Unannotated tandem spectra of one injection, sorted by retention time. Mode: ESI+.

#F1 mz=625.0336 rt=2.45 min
477.9898:54 540.0062:123 558.0167:44 622.0291:999 623.0312:186

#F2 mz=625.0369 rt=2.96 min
477.9889:44 540.0056:112 558.0166:42 622.0291:999 623.0319:183

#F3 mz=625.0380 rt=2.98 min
477.9896:44 540.0061:117 558.0161:45 622.0289:999 623.0319:185

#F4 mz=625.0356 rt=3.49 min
477.9893:43 540.0060:109 558.0167:42 622.0291:999 623.0319:182

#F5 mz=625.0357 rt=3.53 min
477.9895:45 540.0060:110 558.0172:39 622.0287:999 623.0317:186

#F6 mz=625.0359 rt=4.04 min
477.9888:43 540.0060:106 558.0166:38 622.0287:999 623.0314:188

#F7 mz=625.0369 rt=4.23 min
477.9892:46 540.0061:116 558.0167:40 622.0291:999 623.0320:190

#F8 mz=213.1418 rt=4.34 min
95.0063:52 111.0370:105 113.0165:418 127.0303:40 129.0470:999 130.0505:82 131.0280:148 145.0416:356 177.0854:34 179.0962:74 195.1295:99 213.1423:85

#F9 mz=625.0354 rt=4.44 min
477.9896:44 540.0073:112 558.0165:42 622.0294:999 623.0326:181

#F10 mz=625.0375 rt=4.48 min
477.9896:43 540.0059:110 558.0168:40 622.0294:999 623.0322:185

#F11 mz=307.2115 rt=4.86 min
137.0081:365 138.0129:54 153.0032:290 155.0205:403 156.9984:110 171.0143:999 172.0112:63 173.0118:68 184.9605:77 223.1182:70

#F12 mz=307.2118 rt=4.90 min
121.0141:137 137.0086:266 138.0066:38 138.9909:31 139.0258:42 153.0033:334 154.0029:45 155.0198:371 156.9971:79 171.0144:999 172.0137:100 173.0114:67 223.1179:71 239.1178:60

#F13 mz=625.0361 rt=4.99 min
477.9900:47 540.0060:115 558.0167:40 622.0289:999 623.0316:190

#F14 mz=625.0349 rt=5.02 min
477.9890:43 540.0060:112 558.0170:40 622.0287:999 623.0315:189

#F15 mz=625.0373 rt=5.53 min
477.9893:45 540.0065:114 558.0166:41 622.0291:999 623.0319:181

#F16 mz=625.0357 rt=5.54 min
477.9893:45 540.0059:109 558.0164:40 622.0289:999 623.0322:185

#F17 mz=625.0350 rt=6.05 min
477.9903:43 540.0060:114 558.0169:40 622.0290:999 623.0314:185

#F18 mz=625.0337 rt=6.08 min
477.9893:44 540.0064:117 558.0168:42 622.0290:999 623.0319:190

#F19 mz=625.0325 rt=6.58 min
477.9898:45 540.0054:119 558.0177:41 622.0286:999 623.0313:187

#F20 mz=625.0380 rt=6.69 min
477.9895:46 540.0059:126 558.0159:39 622.0288:999 623.0317:183

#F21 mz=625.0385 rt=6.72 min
477.9902:40 540.0056:109 558.0161:40 622.0289:999 623.0322:192

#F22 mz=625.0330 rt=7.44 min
477.9888:46 540.0062:114 558.0172:40 622.0288:999 623.0317:187

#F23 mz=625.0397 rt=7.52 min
477.9907:41 540.0057:116 558.0163:40 622.0287:999 623.0319:181

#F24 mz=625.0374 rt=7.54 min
477.9887:48 540.0057:114 558.0160:40 622.0291:999 623.0318:195

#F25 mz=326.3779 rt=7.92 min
186.2217:241 326.3775:999

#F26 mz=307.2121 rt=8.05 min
118.9968:34 121.0126:129 137.0080:187 139.0239:61 153.0024:223 155.0191:417 156.9966:61 157.0151:49 171.0142:999 172.0126:129 173.0114:99 189.0184:35 223.1177:65 239.1160:53

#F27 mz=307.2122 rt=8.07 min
121.0121:91 137.0084:316 139.0228:49 153.0029:324 154.0052:33 155.0195:352 156.0188:35 156.9982:32 171.0132:999 172.0145:75 173.0112:69 189.0208:33 221.0976:30

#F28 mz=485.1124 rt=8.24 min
301.0591:62 485.1124:999

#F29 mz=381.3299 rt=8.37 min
111.0362:53 113.0159:45 127.0310:30 129.0480:313 131.0272:77 145.0425:170 147.0471:24 347.2827:30 363.3179:105 364.3241:36 365.2997:42 381.3303:999

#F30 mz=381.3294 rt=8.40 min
111.0367:44 113.0152:52 127.0288:21 129.0477:435 130.0454:26 131.0246:39 131.0443:31 145.0435:253 147.0368:19 151.0733:17 345.2745:24 347.2889:43 348.2925:19 363.3209:200 364.3214:33 365.2960:66 366.2983:15 381.3296:999

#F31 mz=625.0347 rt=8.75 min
477.9901:48 540.0062:118 558.0165:42 622.0289:999 623.0320:188

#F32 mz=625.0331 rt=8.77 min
477.9890:49 540.0062:112 558.0165:39 622.0294:999 623.0320:184

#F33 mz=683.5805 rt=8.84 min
353.2848:999 354.2828:181 355.2951:78 359.2836:53 360.2802:53 368.2852:120 368.7922:76 643.5845:53

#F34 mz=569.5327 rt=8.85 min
95.0168:26 117.0744:59 282.2799:73 283.2844:34 284.2798:23 310.3213:24 311.3137:86 317.2509:52 318.2544:36 328.3385:25 331.2984:24 569.5321:999

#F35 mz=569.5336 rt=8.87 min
95.0205:13 97.0492:15 113.0768:24 117.0398:15 117.0734:30 131.0858:15 282.2873:18 283.2834:17 295.2827:16 310.3062:34 311.3133:40 313.2877:33 317.2511:86 318.2585:16 331.3036:51 569.5327:999

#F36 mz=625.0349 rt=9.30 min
477.9895:45 540.0065:110 558.0162:43 622.0287:999 623.0320:182

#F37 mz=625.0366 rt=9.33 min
477.9887:44 540.0063:122 558.0166:43 622.0288:999 623.0314:186

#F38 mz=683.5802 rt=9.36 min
153.0026:55 155.0158:39 171.0150:116 353.2832:999 354.2853:211 355.2817:87 359.2821:41 368.2843:49 369.2855:39 391.3078:123 643.5876:93 680.4429:35 681.4363:34

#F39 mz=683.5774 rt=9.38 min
171.0132:122 353.2857:999 354.2881:265 355.2867:116 368.2883:100 368.7876:45 391.3055:120 643.5823:108 644.6015:44 680.4359:68

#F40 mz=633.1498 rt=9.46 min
357.0667:50 633.1512:999

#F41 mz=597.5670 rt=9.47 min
117.0412:49 117.0730:57 285.0088:38 300.0609:35 331.3017:47 345.2882:61 597.5627:999

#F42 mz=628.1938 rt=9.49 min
137.0109:51 155.0196:62 167.0570:111 171.0148:153 172.0159:52 223.0629:539 224.0658:146 225.0435:275 226.0446:56 281.0488:102 285.0088:420 286.0073:130 287.0057:59 299.0625:714 300.0620:216 301.0615:116 303.0222:56 355.0705:999 356.0696:440 357.0678:265 359.0306:301 360.0277:131 361.0218:68 371.1011:165 372.1012:76 373.0890:108 429.0885:117 625.0402:145

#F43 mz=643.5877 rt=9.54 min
121.0124:106 137.0058:201 153.0034:107 154.0038:98 155.0181:321 171.0135:999 172.0141:191 189.0204:48 391.3053:439 392.3079:243 643.5844:218

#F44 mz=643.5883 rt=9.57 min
121.0155:94 137.0074:299 153.0027:325 154.0097:62 155.0176:373 171.0142:999 172.0139:105 173.0096:86 283.2644:54 391.3059:840 392.3082:269 393.3069:111 643.5876:457

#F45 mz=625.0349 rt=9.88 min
477.9891:42 540.0055:109 558.0165:35 622.0287:999 623.0308:186

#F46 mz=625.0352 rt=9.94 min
477.9888:40 540.0062:108 558.0153:37 622.0289:999 623.0321:186

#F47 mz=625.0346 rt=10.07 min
477.9897:43 540.0053:113 558.0164:43 622.0285:999 623.0316:190

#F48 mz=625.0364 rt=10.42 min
477.9897:46 540.0070:115 558.0169:40 622.0289:999 623.0316:190

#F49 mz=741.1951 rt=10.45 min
73.0474:70 91.0574:69 149.0442:307 167.0566:601 168.0567:98 225.0417:303 226.0394:83 227.0346:77 239.0955:506 240.0971:113 281.0494:153 285.0092:201 299.0605:999 300.0625:329 301.0613:218 341.0173:109 344.9803:117 345.9753:72 355.0702:260 356.0648:88 359.0283:762 360.0293:159 361.0302:146 415.0332:263 416.0378:214 417.0385:96 429.0885:128 430.0877:105

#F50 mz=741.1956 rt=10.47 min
73.0474:66 147.0644:63 149.0442:216 167.0550:308 221.0883:66 225.0426:185 226.0410:50 239.0936:342 240.0941:76 281.0534:114 285.0064:124 299.0617:999 300.0631:258 301.0599:137 341.0204:80 344.9751:167 346.9722:41 355.0684:201 356.0675:43 359.0294:512 360.0273:114 361.0241:65 415.0328:292 416.0337:135 417.0349:52 429.0855:86 503.1119:52 504.1043:69

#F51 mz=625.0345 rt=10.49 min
475.9943:31 477.9884:47 540.0055:121 558.0157:42 622.0286:999 623.0317:187

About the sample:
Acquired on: maXis
Method: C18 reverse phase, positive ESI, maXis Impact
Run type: blank
Dataset: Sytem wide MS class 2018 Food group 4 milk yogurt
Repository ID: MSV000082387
